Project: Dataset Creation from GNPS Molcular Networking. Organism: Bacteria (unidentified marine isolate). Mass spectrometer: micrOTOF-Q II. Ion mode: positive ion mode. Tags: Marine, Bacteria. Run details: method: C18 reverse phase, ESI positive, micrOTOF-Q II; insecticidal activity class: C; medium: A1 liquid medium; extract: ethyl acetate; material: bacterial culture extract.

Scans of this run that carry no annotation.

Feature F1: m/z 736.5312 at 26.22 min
102.0642:10 111.0335:9 121.0577:16 133.0848:17 261.2296:13 305.2670:11 309.1833:19 319.1856:11 327.1973:12 337.2126:16 338.0997:14 345.2354:33 349.2652:10 367.2217:12 385.2190:14 388.1361:9 413.2638:23 423.3158:10 440.2791:20 441.2732:9 443.2200:11 444.2616:14 455.3293:15 529.3200:18 551.5109:12 565.4828:13 579.3187:16 603.3520:13 631.4565:11 639.4427:9 670.2043:11 716.4904:13 719.4849:100 720.4920:87 733.5412:33 734.5145:41

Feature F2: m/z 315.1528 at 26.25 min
98.0640:4 105.0790:3 107.0808:8 108.1048:6 110.0997:2 119.0849:7 121.0245:8 131.0274:4 133.0503:4 136.0559:4 143.0731:4 158.0665:6 259.0832:10 259.8782:3 261.2310:1 279.2332:8 279.3246:4 280.7584:3 283.9795:2 285.1413:4 286.1499:5 296.9085:1 297.1963:4 299.3246:5 313.2139:10 313.3669:15 315.1562:100

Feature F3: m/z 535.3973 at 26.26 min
97.0631:18 103.0355:20 105.0645:21 109.0970:18 117.0887:67 131.0650:19 133.0800:19 139.0876:18 145.1084:19 175.1587:19 291.2177:62 292.2172:19 295.0840:18 309.1801:32 312.1568:18 315.1479:54 320.3026:19 327.2861:57 339.2418:26 340.1860:27 340.2977:21 345.2795:19 345.4200:25 367.2609:26 395.3853:23 407.3050:43 408.1407:18 411.2914:19 447.2581:19 447.3580:19 465.3653:22 477.2967:18 497.3435:40 503.2946:23 520.1151:20 533.3146:100

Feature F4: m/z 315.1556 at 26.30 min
59.9791:1 91.0493:3 95.0877:2 105.0668:5 106.0622:3 108.0631:3 110.1177:3 111.1101:3 119.0848:4 135.0524:3 136.9927:1 145.0966:3 149.0933:3 221.8525:2 259.1087:5 260.0824:3 263.2317:3 267.7522:1 268.9569:2 277.7071:1 279.2449:4 282.2482:3 284.0819:6 296.2214:4 296.7776:1 299.2331:3 302.0930:3 311.2356:1 313.2086:5 313.3519:1 315.1580:100

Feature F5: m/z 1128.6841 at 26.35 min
103.0529:2 105.0681:48 106.0802:3 113.0598:1 117.0853:1 121.0606:1 131.0842:3 132.0903:1 133.0848:9 134.0884:1 251.1357:2 253.1583:1 269.1526:1 271.1562:1 315.1702:1 327.1727:4 329.1889:21 330.1967:5 331.1986:1 355.1963:1 371.2045:1 372.2029:1 373.2166:5 374.2255:1 432.2373:1 461.2694:1 477.2727:2 478.2785:1 529.3307:2 625.3340:1 719.4189:2 720.4085:1 1111.6534:3 1112.6455:1 1126.7241:1 1128.6816:100

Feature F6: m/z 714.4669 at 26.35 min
95.0812:4 97.0257:4 109.0298:5 109.1002:4 111.1130:2 123.1194:1 127.0383:2 281.2898:2 299.2888:1 325.2659:1 355.3153:4 373.3296:6 374.3349:2 407.3118:1 423.3173:3 425.3239:27 426.3297:8 443.3341:100 444.3380:34 445.3395:6 499.3610:3 500.3623:2 517.3708:3 518.3829:2 535.3770:2 605.3885:2 697.4902:1

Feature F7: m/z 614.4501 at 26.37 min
95.0806:4 103.0395:13 105.0690:100 106.0672:6 121.0684:3 273.1463:3 307.2522:4 309.1941:2 315.1822:3 319.1932:4 321.2322:3 322.2354:2 325.2639:5 327.1976:4 329.1912:6 341.1716:3 343.2363:3 345.2354:5 355.1982:2 361.2474:24 362.2356:3 363.2362:3 367.2288:4 373.2263:3 425.3570:3 429.2310:34 430.2318:7 431.2352:4 463.2705:4 485.3022:2 595.4393:5 598.4878:3 599.3845:4 599.4966:3 612.3646:5 614.4532:33

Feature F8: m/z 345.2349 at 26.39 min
91.0581:2 93.0620:2 95.0836:2 107.0916:2 109.1009:3 123.1141:2 134.0511:2 163.1467:1 167.0657:1 211.1225:1 213.1168:1 252.0975:1 256.0867:1 257.1226:1 261.2759:1 269.1822:2 271.2466:1 280.1724:2 281.2338:1 282.9853:1 283.2389:14 284.2249:2 285.2393:3 287.2180:2 302.0707:1 309.1917:1 311.2110:2 315.1033:1 325.2138:4 327.2252:17 328.2256:4 329.2115:10 335.1021:1 343.1904:1 343.3545:1 345.2394:100

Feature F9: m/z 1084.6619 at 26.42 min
103.0534:1 105.0682:45 106.0718:4 113.0550:1 117.0916:1 121.0641:1 131.0824:3 133.0862:10 134.0850:1 147.0836:1 225.1244:1 251.1412:1 252.1404:1 253.1553:1 270.1524:1 301.1588:1 327.1757:4 328.1694:2 329.1878:17 330.1956:5 353.1789:1 354.1952:1 355.2040:1 356.2061:1 371.1964:1 373.2116:5 374.2097:1 477.2824:2 478.2850:1 484.3446:1 521.3015:1 625.3282:1 1067.6249:2 1068.6366:2 1069.6359:1 1084.6549:100

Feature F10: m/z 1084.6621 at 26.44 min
103.0512:1 105.0688:49 106.0715:4 117.0863:1 121.0650:2 131.0806:3 133.0871:10 134.0900:1 251.1449:2 252.1455:1 253.1615:1 267.1473:1 269.1514:2 295.1671:1 297.1683:1 301.1543:1 313.1802:1 327.1725:4 328.1760:1 329.1897:19 330.1926:6 331.1969:1 353.1867:1 354.1988:1 355.1965:1 356.1909:1 371.1976:2 373.2090:4 374.2104:1 477.2818:2 478.2801:1 1067.6327:3 1068.6340:1 1069.6301:1 1084.6562:100

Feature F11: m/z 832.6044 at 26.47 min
101.0566:100 111.0826:6 125.1288:6 269.1781:7 272.2296:5 329.2038:6 345.2252:6 367.2267:8 370.3056:5 375.3141:5 393.2868:7 408.2966:5 419.2740:7 423.3096:53 437.3076:10 449.3069:5 451.2845:5 453.3021:6 459.3621:5 471.5115:5 489.3058:10 493.2709:7 506.4813:6 511.2952:56 512.1444:6 512.2912:18 520.2080:5 534.3134:5 571.7206:6 749.5428:5 771.5517:5 815.5797:8 816.5545:7 817.6036:9 818.6014:10 832.5938:56

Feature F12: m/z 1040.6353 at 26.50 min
103.0567:1 105.0676:40 106.0738:3 117.0854:1 121.0645:1 131.0839:1 132.0843:1 133.0875:3 147.0755:1 149.0926:1 251.1530:1 253.1514:1 254.1640:1 269.1483:1 301.1762:1 327.1776:2 328.1685:1 329.1875:15 330.1903:6 331.2025:1 353.1839:2 355.2632:1 359.1999:1 371.1951:2 373.2105:4 374.2113:1 375.2116:1 441.3079:1 477.2777:2 522.2251:1 628.4466:1 719.4093:1 1023.5956:3 1024.6123:1 1025.6379:1 1040.6290:100

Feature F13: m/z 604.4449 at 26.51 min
91.0488:4 103.0652:4 105.0741:5 106.0809:6 107.0427:4 118.0719:4 121.0629:11 291.2216:12 302.1385:4 305.2528:5 309.2476:4 315.1758:14 320.2116:4 321.2474:5 327.2413:4 328.0186:4 331.2209:7 349.2681:9 355.3333:4 365.2936:4 409.2977:6 411.3586:7 416.2572:7 447.2678:33 448.2540:9 511.3512:7 569.4394:5 570.4114:5 585.3936:5 587.4124:79 588.4179:33 589.4394:8 601.3707:6 602.3644:9 602.4858:4 604.4385:100

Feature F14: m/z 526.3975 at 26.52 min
95.0814:3 103.0483:6 105.0687:100 106.0714:6 107.0832:2 109.1067:3 111.1415:2 117.0733:4 131.0861:3 133.0989:4 269.1635:5 281.1357:3 295.1714:4 299.1303:3 327.1775:6 327.2895:10 329.1926:6 341.1800:29 342.1865:7 343.1922:3 345.2838:4 353.2110:2 361.2479:15 373.2068:10 433.2775:7 441.3001:3 451.2758:4 457.2693:3 475.2836:5 476.2976:3 477.2721:4 493.2937:7 508.3064:3 509.3980:5 524.3678:2 526.3932:5

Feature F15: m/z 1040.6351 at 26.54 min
103.0511:2 105.0687:49 106.0706:5 117.0879:2 121.0634:1 131.0817:3 133.0860:9 134.0860:1 147.0880:1 149.0969:1 177.1125:1 251.1405:1 253.1617:1 267.1702:1 269.1549:1 315.1745:1 327.1768:3 328.1768:1 329.1883:15 330.1921:4 331.1977:1 353.2002:1 371.2015:1 373.2129:3 374.2181:1 477.2834:1 1023.5980:3 1024.5944:3 1025.6102:1 1040.6273:100

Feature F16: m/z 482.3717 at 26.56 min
91.0469:3 103.0362:51 105.0815:3 109.1155:3 125.0548:3 131.0697:4 133.0820:3 197.1032:3 265.0949:3 275.2435:3 279.1379:8 283.1693:20 297.1553:100 298.1555:11 307.2722:4 333.2339:3 343.2414:5 358.1946:3 361.2486:10 362.2424:3 367.2229:20 385.3081:5 385.8462:3 386.3200:3 403.3726:3 413.2951:4 427.3555:5 429.3150:3 431.3273:11 441.0468:3 444.2937:3 449.3051:7 463.3117:4 465.3549:6 480.3387:9 480.5255:8

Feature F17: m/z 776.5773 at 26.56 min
301.2528:3 321.2420:4 332.2452:5 339.1768:3 353.2185:6 367.2028:4 371.0565:4 377.2767:11 380.3135:4 388.1699:3 392.3073:4 399.1354:5 407.2871:5 423.2911:10 424.3069:5 427.2786:5 433.3450:4 503.2861:4 519.3024:4 527.3328:4 529.3357:5 534.3173:4 560.9805:4 566.6078:4 605.5471:39 606.5652:26 608.8138:4 618.3810:4 671.5508:4 704.7090:4 732.5593:5 759.5370:17 760.5234:10 763.4937:13 771.1738:5 776.5748:100

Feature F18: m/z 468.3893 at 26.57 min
95.0778:10 98.0598:8 105.0651:12 107.0590:9 110.0644:9 115.0304:9 129.1056:11 130.0572:9 141.1554:9 270.2843:11 283.1684:47 299.2625:13 300.2625:10 312.7811:8 315.1815:10 326.1495:9 331.2479:16 353.3298:9 355.2650:10 371.2475:9 413.0722:8 413.2998:17 417.3192:15 429.3218:10 433.3946:11 434.4437:21 435.3180:16 449.2695:15 450.4175:14 451.3701:44 452.4421:100 453.3324:14 453.4408:15 454.3367:16 466.2850:16 466.4341:18

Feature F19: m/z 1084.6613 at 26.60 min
89.0537:1 103.0532:2 105.0681:53 106.0736:4 117.0843:1 121.0634:1 131.0823:3 133.0865:11 251.1416:2 253.1625:1 269.1514:1 297.1875:1 311.1810:1 327.1768:3 328.1808:1 329.1891:20 330.1902:4 331.1940:1 353.2036:1 355.1919:1 371.2134:1 373.2164:5 374.2189:1 477.2755:3 478.2880:1 1067.6256:2 1068.6338:2 1069.6400:1 1070.6304:1 1084.6554:100

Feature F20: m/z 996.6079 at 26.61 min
95.0827:1 103.0491:4 104.0527:1 105.0678:71 106.0710:9 117.0937:1 131.0740:2 133.0834:7 147.0834:1 251.1445:2 252.1417:2 269.1466:2 295.1721:1 311.1713:1 327.1778:4 328.1688:2 329.1905:18 330.1902:7 331.1945:2 353.1799:1 355.2097:1 373.2228:2 374.2147:1 469.2732:1 477.2704:3 478.2800:1 529.3259:1 551.3903:1 573.3670:1 653.3659:1 875.5070:2 876.5272:1 979.5795:5 980.5787:7 981.5852:4 996.5984:100

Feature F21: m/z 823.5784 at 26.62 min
107.0812:5 121.0556:5 131.1164:5 261.2120:14 285.1255:5 287.2466:6 290.2247:4 305.2422:8 308.1078:4 339.1703:5 341.2685:5 347.1873:5 351.0711:5 356.3467:5 367.2345:5 368.1077:4 377.2358:5 381.1846:7 382.1747:8 397.2027:5 411.3572:5 423.3003:11 424.3057:4 436.3126:5 439.2499:5 443.2893:5 503.6043:5 533.2955:5 605.4746:5 691.3845:6 748.5311:11 762.0983:4 806.5878:4 807.5237:16 808.5559:20 823.5699:100

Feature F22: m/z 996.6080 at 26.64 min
103.0533:4 105.0694:78 106.0717:12 107.0665:1 117.0863:1 121.0648:2 131.0835:3 132.0829:1 133.0847:10 134.0917:1 251.1430:3 252.1506:1 253.1548:1 269.1582:2 311.1597:1 313.1761:1 327.1698:2 328.1814:1 329.1900:15 330.1930:7 353.1981:1 355.2057:1 371.1969:2 373.2159:3 374.2296:2 477.2782:2 551.3561:2 875.5157:1 876.5143:1 979.5788:6 980.5845:7 981.5864:2 996.6022:100

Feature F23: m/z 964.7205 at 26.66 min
103.0394:38 105.0627:39 117.0882:34 135.0752:16 271.0695:18 279.1723:20 295.0834:20 329.2032:21 349.2621:33 350.2105:16 359.1657:19 384.1509:20 402.2477:15 407.2855:18 412.2220:18 415.3159:26 418.2975:16 423.3019:25 437.2748:26 454.2883:17 467.3398:32 478.0602:17 493.4227:15 507.1569:18 513.2092:17 530.2971:15 551.3792:31 567.2814:26 647.4254:28 794.9567:18 840.5931:16 869.3818:21 947.6990:18 948.6887:22 949.6301:28 964.7246:100

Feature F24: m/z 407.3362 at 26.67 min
95.0817:31 98.9764:9 103.0450:38 105.0576:10 106.0679:81 107.9641:34 113.0511:10 124.0681:45 135.1127:34 277.2317:12 279.0858:35 292.2489:37 295.2172:100 296.2191:83 297.1809:36 311.2596:28 311.7213:11 312.7459:20 320.2196:33 335.2501:29 339.3194:14 343.2294:45 349.1811:27 358.9736:14 359.3084:27 371.2404:28 372.2699:40 373.3309:34 376.1904:37 387.3586:30 388.8511:13 389.3522:43 391.2186:34 405.2834:59

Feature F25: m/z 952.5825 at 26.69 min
95.0832:4 105.0703:100 106.0803:22 122.0652:4 130.0353:4 131.0874:4 133.0859:5 134.0930:6 143.0328:5 147.1067:4 253.1589:4 255.1404:5 295.1598:5 302.1580:4 327.1789:5 329.1927:14 330.1879:24 371.2070:5 373.2185:9 441.2708:4 477.2701:7 478.2529:5 479.2872:4 514.3474:5 525.1489:4 551.3687:4 552.3843:4 597.3480:6 637.3835:4 663.5016:6 790.4421:4 832.4832:11 936.5558:27 937.5713:18 939.6039:5 949.0486:4

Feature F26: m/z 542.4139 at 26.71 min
101.0571:45 103.0413:29 111.0481:11 133.0804:25 154.0884:30 255.1214:13 270.0239:16 272.1682:34 273.1492:37 290.1670:13 291.2284:12 292.0530:67 295.1773:17 315.2744:26 341.1785:27 397.3389:18 398.3259:77 399.3241:21 415.3418:26 425.3305:20 426.1296:27 478.1342:13 497.4010:18 507.3724:24 514.4211:41 515.4133:25 522.3962:12 523.3960:21 524.4116:96 525.3912:61 526.3971:18 529.3699:16 539.4518:13 540.3798:62 540.5550:13 542.4122:100

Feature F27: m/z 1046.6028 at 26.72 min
286.1419:5 288.1400:4 291.1319:4 296.2654:3 316.9022:3 319.1258:4 345.0871:4 346.1994:3 354.2711:3 368.1933:5 435.3224:4 441.2689:4 468.2828:4 477.3429:4 491.3339:4 519.4736:3 523.3247:3 562.3949:6 611.3078:4 647.4161:3 655.4222:3 657.3448:4 686.4073:3 708.9979:4 721.1409:4 725.5558:3 749.4717:3 775.9245:5 777.0502:3 782.3385:4 796.4540:3 813.5574:4 983.3945:3 1029.4272:3 1044.6482:10 1046.5878:100

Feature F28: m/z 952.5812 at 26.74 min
103.0521:5 104.0555:2 105.0690:100 106.0732:17 109.1041:2 117.0950:3 131.0875:4 133.0864:5 251.1529:4 252.1466:3 269.1463:2 302.1541:2 309.1907:3 313.1871:2 327.1814:2 328.1744:2 329.1868:18 330.1943:11 331.1982:3 354.1963:2 357.1954:3 373.2265:3 374.2223:3 415.2668:2 417.2295:2 441.2500:2 477.2725:2 478.2821:3 568.3288:2 831.4905:2 832.5024:7 833.5102:2 935.5622:2 936.5464:22 937.5522:16 938.5605:4

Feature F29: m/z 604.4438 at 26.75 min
91.0492:5 109.0669:2 119.0818:4 121.0623:6 133.0782:4 261.2256:3 273.2123:2 287.2271:2 288.2356:2 291.2331:22 292.2427:6 297.1723:2 299.1903:5 305.2482:15 315.1814:2 317.2415:7 323.1962:3 331.2564:4 333.2509:3 335.2552:15 336.2511:3 349.2749:10 359.2121:4 403.2370:2 443.2690:11 447.2597:23 448.2625:6 461.2892:4 511.3618:2 529.3707:4 569.4022:12 570.4051:6 587.4160:86 588.4153:30 589.4199:10 604.4379:100

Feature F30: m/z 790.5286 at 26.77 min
95.0844:2 101.0214:2 109.1132:3 125.1242:2 145.1068:2 256.1685:2 283.2613:2 297.1088:3 319.2567:4 325.1078:18 341.3063:3 361.2668:2 384.3113:4 395.3686:32 396.3668:13 409.1443:3 411.3365:3 413.3766:100 414.3792:53 415.3936:7 416.3778:3 423.3005:5 431.3820:28 432.3857:21 438.3187:3 450.2211:2 567.2108:3 576.4482:4 580.5342:4 603.5371:3 605.5484:69 606.5405:3 652.2928:2 757.4115:3 773.5304:4 774.5613:3
